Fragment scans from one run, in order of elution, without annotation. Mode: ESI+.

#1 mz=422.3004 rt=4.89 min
120.066:6 275.246:7 303.241:100 304.245:22 321.250:14 322.256:4 360.297:11 422.300:18

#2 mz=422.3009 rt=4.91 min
120.066:5 151.121:5 303.242:100 304.246:20 321.255:20 360.301:14 422.303:14

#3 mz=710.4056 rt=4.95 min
115.085:29 132.098:19 187.147:15 198.121:23 209.189:13 215.142:11 226.118:89 227.131:14 233.150:71 234.154:16 265.115:13 309.157:15 327.161:20 328.242:14 356.241:16 361.205:12 440.258:18 441.230:23 458.260:100 459.257:29 460.257:13 607.310:49

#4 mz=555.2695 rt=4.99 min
136.076:15 212.233:6 265.108:5 276.103:5 300.155:5 325.040:5 372.177:5 403.183:7 443.217:5 515.725:5 525.257:7 532.268:5 532.761:6 533.265:6 540.278:5 541.276:12 546.269:19 546.765:19 547.261:6 547.758:8 548.261:9 555.271:100

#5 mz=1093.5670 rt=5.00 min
140.079:5 263.125:5 340.998:5 354.210:5 378.109:4 404.231:4 432.833:4 447.299:4 536.300:6 555.267:5 569.280:4 622.023:5 626.689:4 655.211:4 736.253:4 778.760:4 881.841:4 1068.578:4 1075.531:5 1093.579:100

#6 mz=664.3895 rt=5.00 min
119.025:6 120.067:100 121.069:13 127.038:8 145.050:9 197.122:7 213.059:7 223.968:8 265.256:6 266.262:8 311.258:7 339.312:6 366.295:10 384.072:6 384.309:71 385.316:23 437.183:7 446.826:7 447.300:6 540.002:9 602.012:9 622.029:25

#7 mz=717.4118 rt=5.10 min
102.058:12 115.087:41 132.104:12 187.144:11 198.123:14 215.142:10 226.119:100 227.119:14 233.150:49 309.157:15 327.164:14 330.164:11 343.198:14 361.208:12 370.258:23 394.161:12 440.248:11 441.236:35 458.259:99 459.265:34 484.337:12 607.309:29

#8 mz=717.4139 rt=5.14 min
115.088:26 187.142:14 198.121:18 215.142:12 224.105:10 226.117:68 233.147:48 240.233:13 325.186:12 327.170:30 342.261:15 370.254:24 394.158:11 440.248:22 441.233:31 458.257:100 459.259:26 484.338:19 589.299:11 607.308:29 608.308:19 609.321:12

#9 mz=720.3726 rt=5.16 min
187.145:6 215.141:6 226.117:18 226.214:7 233.150:15 278.150:4 327.171:7 371.269:5 441.242:8 458.265:16 459.261:12 521.253:5 521.739:4 542.759:6 543.253:8 543.763:4 558.721:4 607.294:5 698.357:9 698.873:10 712.378:5 720.369:100

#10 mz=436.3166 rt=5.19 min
289.265:8 317.258:100 318.262:17 335.265:8 374.313:16 418.303:5 436.316:15

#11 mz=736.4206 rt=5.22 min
102.057:9 115.089:25 140.066:8 140.105:10 185.130:34 186.130:7 187.148:17 198.124:19 226.082:8 226.119:100 226.219:11 227.115:9 229.121:7 231.100:9 244.124:13 309.152:11 312.170:6 327.163:12 328.256:8 330.166:8 622.034:8 728.424:9

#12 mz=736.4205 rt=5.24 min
102.057:7 115.088:22 140.109:9 185.129:61 186.132:5 187.143:10 198.125:19 226.075:5 226.118:100 227.121:13 244.130:9 296.159:4 309.155:19 310.139:5 327.167:21 356.245:7 686.880:7 687.389:7 736.422:21

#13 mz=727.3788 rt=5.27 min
102.061:5 115.087:15 198.123:5 226.119:28 231.095:5 233.148:9 327.165:5 384.275:5 440.250:8 441.230:7 458.263:26 459.264:8 485.708:5 520.741:6 542.755:10 607.306:9 608.312:8 705.379:9 705.877:12 706.354:5 706.394:5 727.378:100

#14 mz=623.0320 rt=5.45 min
204.972:4 269.936:6 289.942:9 290.927:5 291.939:5 331.953:13 333.950:5 351.963:6 353.955:6 393.970:25 395.968:6 413.977:16 415.972:16 455.987:24 457.987:8 475.994:23 477.990:36 478.990:5 540.005:100 541.010:12 558.014:33 623.033:87

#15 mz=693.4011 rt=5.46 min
102.058:26 115.088:58 116.095:11 187.147:27 198.121:30 201.125:10 226.118:100 227.122:15 229.117:14 230.115:10 231.099:30 244.135:13 309.155:14 312.255:18 327.166:24 340.248:42 341.247:12 437.184:11 454.331:15 523.775:18 558.294:16 575.315:15

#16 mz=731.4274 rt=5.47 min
102.055:13 115.089:31 132.106:15 136.078:12 198.122:14 215.138:14 226.118:84 227.119:10 233.148:46 309.153:14 327.164:10 343.198:11 376.159:10 398.285:18 440.254:14 441.232:23 458.260:100 459.263:21 472.214:9 472.269:11 589.299:10 607.305:26

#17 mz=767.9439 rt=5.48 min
115.088:29 156.070:4 187.143:9 198.122:16 199.125:6 213.095:5 226.119:100 227.120:9 249.185:5 292.133:7 309.154:19 327.134:5 327.164:28 413.262:7 422.238:8 437.203:6 677.423:5 715.420:4 748.373:5 748.895:5 759.390:4 767.953:8

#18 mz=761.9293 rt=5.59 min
102.054:26 140.107:23 185.129:100 187.123:7 187.148:7 226.119:35 254.233:14 255.254:6 272.262:6 296.165:9 327.167:8 355.270:6 356.283:6 371.164:6 384.278:7 468.955:6 526.266:7 569.793:8 570.298:9 571.291:7 692.394:6 761.929:39

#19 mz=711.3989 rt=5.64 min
102.056:30 115.089:72 116.093:9 169.134:17 187.145:18 198.122:19 199.107:10 208.109:8 226.118:100 230.123:8 231.099:10 254.252:9 326.266:17 327.166:10 353.273:7 354.262:36 355.264:8 437.194:7 490.323:12 534.766:13 558.282:9 711.408:23

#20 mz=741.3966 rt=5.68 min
102.055:24 115.090:10 216.142:9 226.117:52 227.118:17 229.121:9 229.152:10 233.156:9 304.263:19 309.150:19 344.196:10 370.296:13 376.150:9 441.239:11 458.263:18 472.277:12 485.721:9 520.739:18 607.321:13 719.400:16 727.386:10 741.399:100

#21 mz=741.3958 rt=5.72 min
102.055:15 115.085:11 185.136:11 187.144:14 198.125:18 226.119:89 233.153:27 325.183:13 327.173:12 344.177:10 384.303:15 441.239:32 458.259:100 459.264:34 520.741:15 542.746:18 543.256:13 589.267:11 607.307:26 608.302:10 732.377:14 741.400:95

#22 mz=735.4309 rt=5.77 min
102.057:19 115.088:38 140.107:13 185.093:6 185.128:68 186.132:7 187.143:14 198.126:20 209.090:6 226.118:100 227.120:17 231.095:6 244.131:10 268.261:6 283.141:5 309.155:12 314.172:5 327.167:22 328.162:5 370.290:5 538.389:5 735.436:5

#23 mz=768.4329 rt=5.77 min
102.057:11 109.101:7 140.108:29 163.150:7 169.132:11 184.178:7 185.130:100 186.134:15 198.122:23 226.118:39 227.114:7 233.221:11 268.262:27 269.266:13 296.163:18 327.169:14 328.172:8 526.254:14 569.795:20 622.035:12 685.294:8 757.950:10

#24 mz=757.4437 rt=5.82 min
115.087:20 140.108:6 185.127:51 187.143:6 198.124:27 226.118:100 227.121:13 244.127:5 283.142:5 309.155:15 327.164:17 558.293:4 707.903:8 708.415:8 708.912:5 757.448:18

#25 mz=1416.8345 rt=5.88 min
115.089:57 169.135:42 187.144:34 198.125:35 226.117:85 227.120:27 231.096:22 309.159:36 310.144:21 327.167:55 350.209:20 461.247:36 575.319:22 627.413:22 645.431:26 904.490:28 932.487:39 933.458:20 1047.582:19 1413.842:100 1414.832:93 1416.831:22

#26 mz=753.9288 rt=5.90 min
97.068:8 102.056:36 115.085:10 140.103:8 156.995:8 185.130:100 186.131:11 198.114:10 226.116:25 227.120:7 296.161:17 309.163:10 368.282:15 369.285:10 437.183:8 526.253:7 569.790:13 573.262:7 633.359:7 709.898:8 737.860:7 753.939:32

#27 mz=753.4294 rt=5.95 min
102.056:35 115.083:8 140.109:10 185.129:100 186.131:8 187.142:6 198.122:14 226.119:47 227.097:6 296.165:14 327.164:8 340.283:5 368.275:25 369.278:7 526.260:6 526.758:6 561.254:5 561.778:6 569.795:10 570.292:9 744.914:6 753.429:76

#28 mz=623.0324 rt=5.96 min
269.936:4 287.949:4 289.941:7 290.927:5 311.948:4 331.952:9 351.961:9 353.953:4 373.966:4 393.969:19 413.976:15 415.971:11 455.984:21 457.980:6 475.994:21 476.995:4 477.990:42 478.985:4 540.006:93 541.004:13 558.017:34 623.031:100

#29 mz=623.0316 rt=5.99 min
125.992:5 269.937:5 289.942:8 290.928:5 329.962:4 331.952:10 351.961:8 353.957:5 393.969:23 395.966:5 413.976:13 415.974:12 455.987:21 457.985:6 475.991:22 477.989:43 478.982:6 540.007:100 541.010:12 558.017:36 559.017:4 623.032:93

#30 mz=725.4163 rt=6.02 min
102.057:32 115.087:100 116.094:8 187.145:8 198.124:16 226.120:75 227.127:9 230.118:6 231.098:9 244.128:6 327.163:8 354.298:8 382.295:20 383.300:11 453.210:6 497.376:6 518.352:29 519.360:10 526.253:12 534.789:7 535.275:6 725.417:31

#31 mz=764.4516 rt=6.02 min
115.087:15 185.128:46 186.129:4 187.144:7 198.124:32 226.118:100 227.123:13 231.099:5 244.126:6 299.168:5 309.157:23 310.141:5 327.164:19 706.412:4 707.427:5 714.912:12 715.419:8 715.922:7 755.452:8 755.939:13 756.448:4 764.452:24

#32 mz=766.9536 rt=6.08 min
100.073:5 102.058:5 115.091:21 181.098:5 185.120:6 186.135:6 187.141:8 198.123:47 202.114:10 226.118:100 227.120:20 230.114:4 244.126:7 299.170:9 309.155:15 310.158:7 327.165:23 368.280:5 642.335:4 717.406:7 758.925:9 766.957:10

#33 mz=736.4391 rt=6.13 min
102.058:16 115.088:39 169.136:6 187.145:20 198.124:22 203.104:6 226.117:100 227.119:10 231.096:17 296.294:25 309.156:10 310.159:6 327.166:24 328.166:8 330.169:10 398.326:14 399.336:6 408.313:6 426.321:29 427.331:9 523.783:7 575.319:10

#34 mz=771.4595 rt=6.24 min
115.085:7 133.098:8 140.106:9 169.133:9 185.128:51 187.139:12 195.002:7 197.127:8 198.123:28 202.118:9 209.092:9 226.085:8 226.119:100 228.124:8 265.114:9 309.143:13 327.164:18 368.273:7 622.023:7 649.388:7 677.346:9 722.412:10

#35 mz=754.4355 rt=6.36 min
98.068:7 102.057:23 109.064:7 115.086:15 140.111:10 185.128:40 186.104:7 186.130:10 187.146:19 198.124:17 198.972:15 212.106:10 226.119:100 227.127:8 296.159:8 309.151:7 327.163:8 340.161:7 350.308:7 441.348:8 576.408:16 699.387:7

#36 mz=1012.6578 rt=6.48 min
185.165:16 199.185:10 227.175:67 229.119:16 245.182:13 326.239:23 328.211:100 329.161:10 329.217:15 360.210:11 423.288:23 441.290:88 442.301:39 459.273:12 526.357:12 554.378:76 555.385:20 653.446:34 654.443:16 655.464:10 685.448:62 687.459:14

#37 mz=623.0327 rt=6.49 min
125.992:5 287.948:5 289.943:8 291.939:5 309.952:5 329.957:5 331.952:15 333.956:5 351.960:10 353.956:5 393.969:25 413.974:19 415.973:20 455.986:20 457.985:6 475.993:28 477.988:41 478.988:6 540.006:100 541.009:12 558.017:37 623.032:92

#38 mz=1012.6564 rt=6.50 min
199.179:14 227.174:32 229.122:13 326.243:19 328.210:64 329.212:18 342.194:12 360.217:9 413.276:6 423.287:8 441.287:100 442.299:23 443.288:7 459.280:9 554.380:85 555.380:20 556.380:7 572.362:9 653.445:21 654.453:13 685.445:56 686.451:16

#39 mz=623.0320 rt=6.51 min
269.937:5 287.947:6 289.944:7 290.927:5 329.958:6 331.952:12 333.948:5 351.959:10 353.956:5 393.970:27 395.966:6 413.975:12 415.970:10 455.986:21 457.984:8 475.994:20 477.988:38 478.987:6 540.006:100 541.009:13 558.018:29 623.032:84

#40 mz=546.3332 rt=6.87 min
102.050:4 140.068:5 263.044:12 319.106:44 320.113:11 375.172:100 376.075:4 376.172:20 376.288:4 431.232:17 432.232:7 487.265:5 487.302:5 494.030:6

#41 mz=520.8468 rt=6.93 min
102.055:19 132.101:39 185.165:16 199.179:42 201.124:60 213.161:28 215.104:15 226.215:47 227.176:100 227.215:15 229.113:16 281.216:14 328.178:38 328.248:24 342.206:13 356.243:90 357.245:26 358.248:11 441.269:11 442.267:11 469.327:35 470.337:17

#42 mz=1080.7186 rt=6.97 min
101.062:13 185.163:11 199.177:24 227.175:35 299.237:14 314.235:18 326.244:14 328.178:14 342.225:75 343.229:34 379.224:10 413.271:10 414.262:15 441.268:77 442.273:23 455.314:100 456.311:32 513.325:10 568.395:57 569.401:24 667.469:26 1080.715:34

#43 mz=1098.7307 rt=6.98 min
199.180:44 201.124:12 227.176:32 315.229:10 326.244:22 328.187:20 342.208:30 342.225:37 343.228:11 414.257:28 437.296:14 441.269:57 442.278:17 455.311:100 456.309:15 456.350:18 568.394:45 569.390:21 667.442:14 668.461:13 739.504:11 1080.714:17

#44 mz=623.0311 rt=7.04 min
289.942:7 331.954:11 351.956:7 393.969:18 395.965:4 413.976:15 415.977:11 455.988:21 457.983:7 475.994:20 477.988:35 540.006:100 541.010:10 558.016:27 623.034:81

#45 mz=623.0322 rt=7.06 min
247.933:5 289.942:8 290.929:5 291.941:5 329.959:5 331.954:14 349.960:5 351.958:10 353.953:5 373.964:5 393.970:25 413.977:17 415.973:15 455.987:23 457.983:5 475.993:20 477.988:40 478.986:6 540.006:100 541.006:13 558.016:36 623.032:78

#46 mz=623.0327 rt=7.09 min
245.934:5 269.939:6 287.947:5 289.943:7 291.937:4 329.961:5 331.952:14 351.957:10 353.953:6 393.972:27 395.964:6 413.977:15 415.973:15 455.985:21 457.983:7 475.992:25 477.990:41 478.986:6 540.006:100 541.007:15 558.016:33 623.032:81

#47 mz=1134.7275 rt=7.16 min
192.129:4 200.973:4 342.977:5 356.235:5 404.280:4 463.244:6 469.346:6 514.335:4 526.336:4 747.508:4 779.483:19 780.475:5 781.505:4 818.497:30 819.500:7 831.405:4 978.349:4 1038.645:7 1061.591:6 1095.731:7 1098.515:4 1134.733:100

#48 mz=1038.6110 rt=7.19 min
183.003:6 199.181:4 227.170:7 395.284:4 423.281:5 469.336:4 554.341:4 656.445:4 687.455:4 696.442:4 697.416:5 794.435:5 994.628:8 1016.503:5 1016.625:11 1017.660:6 1018.638:4 1020.592:8 1021.611:7 1022.627:4 1034.609:7 1038.604:100

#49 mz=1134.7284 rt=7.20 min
329.192:4 339.229:6 414.256:3 441.279:7 463.253:9 469.331:8 582.414:4 584.414:4 667.451:4 682.495:3 746.487:5 779.487:17 780.493:8 818.485:17 819.488:17 820.466:5 820.510:7 1060.608:6 1062.610:4 1062.674:6 1132.740:6 1134.727:100

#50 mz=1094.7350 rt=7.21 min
186.145:24 226.220:8 227.176:31 299.228:11 328.185:25 328.249:13 356.243:67 357.246:13 413.274:9 414.251:11 441.272:74 442.276:14 469.327:100 470.328:36 471.336:8 582.413:39 583.416:16 681.466:11 682.490:16 1060.597:14 1061.593:16 1094.740:25

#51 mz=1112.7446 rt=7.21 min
102.057:13 186.149:9 199.178:26 226.210:12 227.175:42 328.181:20 329.195:10 356.242:89 357.243:20 414.261:14 441.270:100 442.283:16 455.296:9 469.324:78 470.324:15 564.400:12 582.411:43 583.405:15 681.464:10 755.470:12 757.499:19 1094.733:13

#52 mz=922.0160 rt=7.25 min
164.933:7 202.012:5 209.193:4 264.843:5 293.166:4 353.265:20 399.204:5 436.085:5 502.108:4 539.002:4 565.987:5 590.288:5 665.417:4 671.422:5 677.998:5 922.011:100

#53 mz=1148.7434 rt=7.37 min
227.176:8 300.190:4 339.223:4 372.251:4 391.267:6 441.271:7 463.253:6 484.348:4 521.766:4 537.477:4 596.426:4 695.488:3 707.444:4 779.342:4 779.484:13 780.481:3 832.500:18 833.509:11 963.401:3 1030.664:4 1076.718:5 1148.744:100

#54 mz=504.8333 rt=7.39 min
102.053:17 130.051:19 132.103:16 183.114:19 185.161:17 195.175:48 197.131:16 199.180:99 201.124:87 213.160:27 215.100:30 227.175:100 229.116:62 245.186:36 296.198:20 296.224:28 324.216:60 328.184:55 342.208:51 437.306:23 441.272:37 442.278:19

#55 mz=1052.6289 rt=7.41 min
176.085:6 227.174:15 245.188:8 324.224:9 325.175:6 441.270:10 455.300:9 456.311:8 459.290:7 568.398:7 569.387:9 570.337:10 685.452:16 710.453:7 1008.666:9 1009.649:7 1010.695:7 1030.645:22 1035.626:7 1047.619:10 1048.621:10 1052.629:100

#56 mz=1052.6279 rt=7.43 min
215.106:5 224.111:5 324.215:13 343.302:4 393.215:6 395.271:6 423.263:5 554.369:5 679.419:5 683.439:6 710.441:8 729.403:7 828.533:6 840.438:5 1008.646:9 1016.620:7 1034.600:10 1034.684:7 1035.600:8 1035.672:6 1047.637:7 1052.634:100

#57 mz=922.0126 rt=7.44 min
109.103:5 140.903:6 242.109:4 297.127:5 299.272:4 301.121:10 347.003:6 362.754:5 526.403:4 537.489:13 660.131:5 789.988:6 922.012:100

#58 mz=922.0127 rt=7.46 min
152.040:4 173.994:4 254.904:4 257.245:5 276.124:4 397.053:4 426.219:5 537.497:12 552.498:6 747.526:6 789.998:8 922.014:100

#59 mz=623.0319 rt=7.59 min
269.939:5 289.940:5 291.937:6 329.958:4 331.952:11 351.959:10 353.959:5 373.965:6 393.970:22 395.965:7 413.978:11 415.972:14 455.984:22 457.982:7 475.993:24 477.987:36 478.992:4 540.005:100 541.008:13 558.017:30 623.031:78

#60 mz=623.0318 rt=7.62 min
247.936:5 269.935:6 289.940:6 290.926:6 291.939:7 331.955:13 333.950:5 351.959:9 353.953:8 371.968:4 393.972:27 413.976:16 415.972:15 455.987:19 457.982:7 475.994:29 477.988:42 478.984:6 540.006:100 541.007:10 558.016:35 623.031:100

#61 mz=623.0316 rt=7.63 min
125.992:5 289.941:6 290.928:6 291.938:7 331.952:10 351.962:11 353.956:6 373.963:4 393.970:20 395.963:5 413.977:15 415.973:11 455.986:22 457.982:5 475.993:22 477.989:40 478.981:4 540.006:100 541.008:13 558.016:36 559.013:4 623.032:97

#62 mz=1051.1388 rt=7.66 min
229.114:7 441.272:8 451.315:6 685.444:15 1022.685:11 1023.692:7 1044.661:9 1045.664:14 1046.661:100 1047.669:65 1048.665:16

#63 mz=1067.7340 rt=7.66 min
199.183:60 201.126:35 294.135:45 326.246:60 328.191:57 338.233:59 439.254:35 441.272:98 451.318:48 469.325:76 685.453:86 686.462:62 701.441:41 710.530:36 711.414:34 724.462:77 729.410:50 1022.688:74 1044.659:40 1048.628:100 1049.631:44 1049.663:43

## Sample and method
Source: Bacillus subtilis
Acquired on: maXis
Run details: strain: EA-CB0015; genotype: morphotype S
Title: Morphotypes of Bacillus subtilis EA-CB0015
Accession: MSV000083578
